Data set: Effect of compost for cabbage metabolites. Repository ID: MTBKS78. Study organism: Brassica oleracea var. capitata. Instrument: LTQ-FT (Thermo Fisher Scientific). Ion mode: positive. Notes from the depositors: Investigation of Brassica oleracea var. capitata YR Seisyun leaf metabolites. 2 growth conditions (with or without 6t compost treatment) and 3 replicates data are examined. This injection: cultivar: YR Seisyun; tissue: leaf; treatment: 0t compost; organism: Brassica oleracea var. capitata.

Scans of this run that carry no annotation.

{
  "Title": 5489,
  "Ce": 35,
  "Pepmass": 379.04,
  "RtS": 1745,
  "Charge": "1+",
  "peaks": [[311.07,999],[310.01,302]]
}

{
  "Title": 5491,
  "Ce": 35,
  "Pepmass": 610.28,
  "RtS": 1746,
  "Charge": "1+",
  "peaks": [[397.26,999],[448.23,955],[577.26,222],[398.28,221],[449.20,210],[436.09,142],[195.11,138],[365.21,107],[368.20,107],[578.36,81],[236.19,74]]
}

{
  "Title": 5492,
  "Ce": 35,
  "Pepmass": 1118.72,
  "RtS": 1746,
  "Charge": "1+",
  "peaks": [[696.77,999],[956.67,618],[1035.71,570],[664.31,447]]
}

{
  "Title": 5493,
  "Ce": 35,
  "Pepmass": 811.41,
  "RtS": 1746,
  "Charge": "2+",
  "peaks": [[736.99,999],[736.37,684],[680.09,594],[788.12,270],[666.18,226],[1164.58,221],[680.94,220],[1165.55,179],[723.19,123],[793.29,102],[1221.66,95],[801.81,89],[1065.51,80],[1066.53,79],[722.45,73],[788.95,70],[1222.64,65],[1166.70,57],[794.13,57],[994.48,56],[727.58,55],[728.55,47]]
}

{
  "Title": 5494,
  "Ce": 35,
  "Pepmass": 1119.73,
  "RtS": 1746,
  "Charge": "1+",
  "peaks": [[832.10,999],[707.36,749],[1087.55,705],[1083.47,630],[756.96,588],[1008.88,582],[887.14,554],[1101.17,502],[1043.45,490],[1092.92,486],[700.39,391],[812.18,311],[1006.52,278],[1001.52,251],[877.37,248],[584.26,213],[679.29,167]]
}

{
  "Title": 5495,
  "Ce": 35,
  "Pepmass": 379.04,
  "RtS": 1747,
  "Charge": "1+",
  "peaks": [[310.94,999],[309.98,330]]
}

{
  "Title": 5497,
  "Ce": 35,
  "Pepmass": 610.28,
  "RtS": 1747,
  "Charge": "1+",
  "peaks": [[397.23,999],[448.17,980],[398.25,250],[449.29,235],[577.26,224],[195.10,131],[436.20,131],[368.16,128],[365.23,112],[578.23,90],[236.18,64],[366.23,45]]
}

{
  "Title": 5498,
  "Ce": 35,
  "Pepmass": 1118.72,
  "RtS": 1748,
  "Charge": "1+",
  "peaks": [[949.38,999],[533.38,564],[798.25,250],[1060.24,228],[1100.25,227],[859.48,200],[417.29,195]]
}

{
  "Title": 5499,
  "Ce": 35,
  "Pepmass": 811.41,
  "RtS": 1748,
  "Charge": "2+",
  "peaks": [[737.02,999],[736.31,655],[680.51,432],[679.81,341],[788.14,250],[722.65,198],[1165.50,183],[1164.53,183],[666.11,153],[793.81,134],[1065.50,86],[1221.63,83],[801.80,77],[1222.53,67],[1066.50,66],[667.06,59],[789.08,57],[1166.58,52],[728.24,51],[738.02,47]]
}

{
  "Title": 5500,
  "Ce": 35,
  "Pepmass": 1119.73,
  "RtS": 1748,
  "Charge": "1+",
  "peaks": [[705.86,999],[829.60,487],[647.50,349],[673.47,323],[1100.24,282],[570.43,193],[921.96,192],[1075.57,169],[723.86,166],[1101.05,160],[1083.67,128],[1057.93,110],[1091.53,80]]
}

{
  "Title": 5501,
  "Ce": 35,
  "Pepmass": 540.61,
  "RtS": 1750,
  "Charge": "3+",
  "peaks": [[736.50,999],[522.58,335],[528.85,221],[523.29,204],[673.93,192],[391.06,100],[245.32,93],[449.17,87],[351.33,81],[679.89,67],[494.00,63],[378.28,63],[404.74,62],[240.16,61],[795.48,55],[320.90,50],[379.06,50],[909.48,42]]
}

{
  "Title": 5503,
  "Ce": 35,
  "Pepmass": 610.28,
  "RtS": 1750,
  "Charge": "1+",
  "peaks": [[397.20,999],[448.21,994],[398.23,313],[449.26,311],[577.32,220],[195.10,163],[436.11,131],[365.24,123],[368.20,108],[578.32,98],[236.13,78],[366.24,48]]
}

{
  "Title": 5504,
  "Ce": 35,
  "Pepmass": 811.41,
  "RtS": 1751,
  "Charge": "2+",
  "peaks": [[736.58,999],[680.51,352],[679.81,280],[737.44,188],[788.16,185],[666.11,152],[1164.49,143],[722.67,125],[1165.58,104],[793.08,74],[1065.51,67],[794.11,62],[1221.65,58],[1222.58,50],[727.71,49],[801.79,46],[788.93,45],[1066.56,41]]
}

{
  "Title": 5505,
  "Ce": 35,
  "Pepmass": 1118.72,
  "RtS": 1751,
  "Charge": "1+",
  "peaks": [[763.38,999],[1057.64,488],[1100.15,478],[502.85,314],[608.50,272],[520.40,190],[880.85,184],[1043.67,161],[953.27,157],[582.84,91],[501.64,59]]
}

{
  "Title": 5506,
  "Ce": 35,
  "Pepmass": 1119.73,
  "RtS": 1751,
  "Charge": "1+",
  "peaks": [[535.30,999],[957.77,864],[1091.24,699],[1086.97,660],[940.47,656],[1044.93,289],[800.37,138],[1102.17,126]]
}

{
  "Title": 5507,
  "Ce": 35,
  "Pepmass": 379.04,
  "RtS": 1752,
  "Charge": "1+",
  "peaks": [[310.97,999],[309.99,311]]
}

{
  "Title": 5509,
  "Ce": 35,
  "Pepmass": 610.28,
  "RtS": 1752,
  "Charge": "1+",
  "peaks": [[397.26,999],[448.22,988],[398.29,300],[449.23,255],[577.31,214],[195.13,149],[365.29,126],[436.21,122],[368.25,109],[578.42,106],[236.18,64]]
}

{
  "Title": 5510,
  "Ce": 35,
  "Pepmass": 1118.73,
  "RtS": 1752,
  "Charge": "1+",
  "peaks": [[956.56,999],[909.70,815],[954.71,781],[843.06,575],[1043.50,520],[808.33,389],[667.69,260],[1100.91,167]]
}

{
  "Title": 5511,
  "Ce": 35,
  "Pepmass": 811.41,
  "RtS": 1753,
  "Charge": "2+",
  "peaks": [[736.59,999],[680.07,486],[737.45,185],[1164.52,150],[788.55,147],[722.64,114],[1165.49,113],[666.54,96],[787.79,86],[1065.52,85],[680.94,84],[793.26,69],[1221.57,69],[665.88,67],[1222.60,50],[802.12,44],[994.39,41],[1066.53,40]]
}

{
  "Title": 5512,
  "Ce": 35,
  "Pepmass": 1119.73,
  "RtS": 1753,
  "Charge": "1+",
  "peaks": [[1061.36,999],[737.38,644],[1101.94,554],[665.74,530],[923.47,514],[957.14,456],[1003.69,416],[615.05,396],[938.95,311],[1022.96,269],[568.28,235],[795.69,225],[990.41,180],[842.25,143],[493.73,133]]
}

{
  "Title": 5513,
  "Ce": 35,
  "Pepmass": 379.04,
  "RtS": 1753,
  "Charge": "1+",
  "peaks": [[310.98,999],[310.03,346]]
}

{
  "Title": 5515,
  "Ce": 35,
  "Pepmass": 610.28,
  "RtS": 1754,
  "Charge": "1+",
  "peaks": [[397.25,999],[448.23,954],[398.37,302],[449.23,291],[577.24,206],[195.11,151],[436.14,134],[368.20,100],[365.26,100],[578.37,97],[236.20,66],[366.27,48]]
}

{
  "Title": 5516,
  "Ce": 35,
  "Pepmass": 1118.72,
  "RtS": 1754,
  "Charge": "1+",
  "peaks": [[931.30,999],[955.47,536],[792.91,426],[1100.56,415],[1049.88,414],[587.01,239]]
}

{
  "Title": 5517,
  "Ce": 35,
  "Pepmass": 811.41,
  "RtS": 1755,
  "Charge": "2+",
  "peaks": [[736.66,999],[680.13,483],[737.46,195],[788.59,153],[1164.59,143],[681.03,142],[1165.57,140],[722.72,135],[793.48,117],[666.56,80],[1222.60,72],[1066.48,69],[665.85,65],[787.91,65],[1166.60,59],[1065.45,47]]
}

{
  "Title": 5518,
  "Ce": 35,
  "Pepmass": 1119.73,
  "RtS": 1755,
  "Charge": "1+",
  "peaks": [[528.15,999],[837.48,782],[957.66,683],[609.47,546],[781.30,248],[866.74,218],[1101.37,175],[1091.64,109]]
}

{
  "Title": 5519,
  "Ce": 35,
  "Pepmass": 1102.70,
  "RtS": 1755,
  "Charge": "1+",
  "peaks": [[665.26,999],[666.30,827],[1084.61,412],[647.28,272],[485.36,232],[486.26,212],[648.28,210],[1044.47,184],[892.26,119],[607.30,110],[339.21,106],[1083.69,103],[893.35,90],[504.23,78],[1043.43,77],[608.43,75],[971.57,61],[514.16,57],[891.21,53],[746.48,52],[989.50,52],[1074.50,49]]
}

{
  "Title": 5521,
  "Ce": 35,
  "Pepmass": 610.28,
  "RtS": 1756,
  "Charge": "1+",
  "peaks": [[397.22,999],[448.23,971],[398.22,246],[449.22,246],[577.28,233],[195.13,144],[436.14,141],[365.25,127],[368.19,116],[578.29,87],[236.16,75],[366.29,56]]
}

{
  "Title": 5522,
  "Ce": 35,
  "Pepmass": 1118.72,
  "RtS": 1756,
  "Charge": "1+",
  "peaks": [[1069.10,999],[1100.40,890],[403.93,511],[794.78,430],[802.53,430],[1050.38,323],[888.65,188],[724.95,186],[1101.71,170],[987.70,141],[357.42,80]]
}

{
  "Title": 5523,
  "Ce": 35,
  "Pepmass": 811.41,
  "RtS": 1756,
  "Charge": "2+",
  "peaks": [[736.61,999],[680.06,469],[788.09,167],[737.45,159],[1164.51,141],[722.63,120],[1165.53,111],[793.29,85],[666.51,83],[681.03,78],[665.81,70],[1065.49,65],[1222.54,61],[1221.59,61],[801.74,53],[1066.57,51],[794.10,42],[727.65,41]]
}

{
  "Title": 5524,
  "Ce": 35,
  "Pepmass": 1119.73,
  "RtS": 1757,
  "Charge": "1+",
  "peaks": [[971.65,999],[589.39,684],[625.16,519],[646.26,481],[570.04,416],[1075.59,339],[1099.37,331],[876.87,269],[935.73,234],[810.64,222],[789.49,217],[602.14,162],[899.68,147],[714.35,77],[1043.41,61]]
}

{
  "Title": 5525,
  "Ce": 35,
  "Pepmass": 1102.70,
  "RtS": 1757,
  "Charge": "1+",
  "peaks": [[665.28,999],[666.27,440],[1084.69,272],[647.26,242],[485.28,239],[1083.73,199],[486.28,190],[648.32,164],[1044.54,135],[892.47,101],[1043.40,97],[607.25,90],[608.33,57],[504.22,55],[971.61,55],[891.31,50],[339.15,49],[745.28,48],[487.28,47],[893.62,41]]
}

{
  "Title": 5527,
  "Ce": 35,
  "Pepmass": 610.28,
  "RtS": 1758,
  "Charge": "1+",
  "peaks": [[448.21,999],[397.25,965],[398.21,310],[449.18,252],[577.24,208],[195.10,157],[436.10,145],[365.23,126],[578.38,99],[368.23,98],[236.20,72],[366.31,44]]
}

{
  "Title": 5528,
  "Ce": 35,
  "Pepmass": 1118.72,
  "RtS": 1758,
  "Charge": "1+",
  "peaks": [[673.31,999],[773.52,657],[1074.35,592],[1100.58,508],[916.20,368]]
}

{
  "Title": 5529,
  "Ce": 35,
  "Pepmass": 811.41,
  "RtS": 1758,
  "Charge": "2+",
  "peaks": [[736.99,999],[680.08,708],[736.37,705],[1164.60,287],[788.18,276],[722.65,172],[666.06,157],[1165.59,124],[1065.50,104],[680.94,94],[1222.60,91],[793.19,85],[788.97,84],[1221.56,79],[793.97,79],[1066.55,59],[802.15,50],[1166.56,50],[994.45,49],[723.57,49],[308.20,45]]
}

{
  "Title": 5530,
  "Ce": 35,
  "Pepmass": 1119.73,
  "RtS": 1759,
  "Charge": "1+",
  "peaks": [[1101.69,999],[667.13,690],[1083.30,540],[957.64,494],[1008.10,451],[597.47,447],[1100.86,367],[795.57,313],[800.62,238],[1047.63,196],[1037.74,162],[862.22,114]]
}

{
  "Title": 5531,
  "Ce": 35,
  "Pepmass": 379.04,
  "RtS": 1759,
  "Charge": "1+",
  "peaks": [[311.00,999],[310.01,325]]
}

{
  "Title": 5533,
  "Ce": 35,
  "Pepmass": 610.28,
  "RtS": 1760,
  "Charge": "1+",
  "peaks": [[397.19,999],[448.22,967],[398.24,286],[449.19,263],[577.26,219],[436.15,162],[195.17,137],[368.18,118],[365.23,111],[578.38,89],[236.13,67],[366.26,45],[437.15,41]]
}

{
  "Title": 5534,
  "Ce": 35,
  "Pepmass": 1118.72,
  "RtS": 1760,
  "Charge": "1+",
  "peaks": [[943.25,999],[347.73,738],[794.35,629],[956.24,352],[874.73,323],[988.56,300],[584.21,224]]
}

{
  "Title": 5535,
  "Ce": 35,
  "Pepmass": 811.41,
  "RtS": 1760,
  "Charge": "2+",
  "peaks": [[736.66,999],[680.14,432],[788.15,192],[737.57,153],[1164.54,145],[722.68,136],[681.06,125],[1165.55,110],[1065.48,68],[665.79,64],[666.56,62],[1222.59,48],[1221.62,44],[793.22,44],[1066.49,44],[801.70,40]]
}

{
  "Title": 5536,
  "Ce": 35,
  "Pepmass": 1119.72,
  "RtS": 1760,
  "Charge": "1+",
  "peaks": [[972.53,999],[811.01,863],[364.50,553],[1044.44,244],[551.38,228],[949.74,121]]
}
